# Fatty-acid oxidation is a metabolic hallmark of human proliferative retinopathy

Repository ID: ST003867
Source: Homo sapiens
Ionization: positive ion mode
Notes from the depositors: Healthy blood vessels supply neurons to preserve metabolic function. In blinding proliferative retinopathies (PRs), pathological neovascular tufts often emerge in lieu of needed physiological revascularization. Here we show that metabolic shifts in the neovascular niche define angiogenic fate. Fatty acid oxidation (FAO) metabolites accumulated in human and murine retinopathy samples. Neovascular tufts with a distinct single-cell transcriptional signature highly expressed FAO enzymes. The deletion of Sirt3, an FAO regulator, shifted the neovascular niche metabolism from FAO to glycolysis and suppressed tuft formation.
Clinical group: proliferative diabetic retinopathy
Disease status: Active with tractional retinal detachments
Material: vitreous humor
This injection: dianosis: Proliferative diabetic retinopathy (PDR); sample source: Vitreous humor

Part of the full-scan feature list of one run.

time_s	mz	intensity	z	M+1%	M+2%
363	217.154	6.6e5	1	11	-
363	172.956	1.2e6	-	-	-
363	154.990	5.1e5	-	-	-
363	180.990	5.0e5	-	-	-
363	139.988	4.9e5	-	-	-
363	131.930	3.5e5	-	-	-
363	174.953	3.4e5	-	-	-
363	186.981	2.8e5	-	-	-
363	140.996	2.7e5	-	-	-
363	143.959	2.3e5	-	-	-
363	140.962	1.9e5	-	-	-
364	201.123	2.4e5	-	-	-
364	579.426	1.5e5	2	71	-
364	199.063	9.4e5	1	7	-
364	221.045	9.4e5	1	7	-
364	263.074	6.7e5	1	11	-
364	325.135	5.2e5	1	17	-
364	188.152	4.0e5	1	10	-
364	286.092	2.7e5	-	-	-
365	220.968	4.2e5	-	-	-
365	112.050	3.8e5	-	-	-
365	289.227	1.2e6	1	19	-
365	184.985	6.5e5	-	-	-
365	494.812	2.9e5	-	-	-
365	139.988	2.9e5	-	-	-
365	158.961	2.6e5	-	-	-
366	108.011	5.6e5	-	-	-
366	258.108	3.5e5	-	-	-
366	251.037	3.3e5	-	-	-
366	523.048	2.8e5	-	-	-
366	364.121	2.4e5	-	-	-
366	398.033	2.4e5	-	-	-
366	773.077	1.9e5	-	-	-
366	429.970	1.4e5	-	-	-
366	148.004	7.2e5	-	-	-
366	251.075	2.5e5	-	-	-
366	360.150	2.3e5	-	-	-
366	280.090	2.2e5	-	-	-
366	420.015	2.2e5	-	-	-
366	343.063	2.0e5	-	-	-
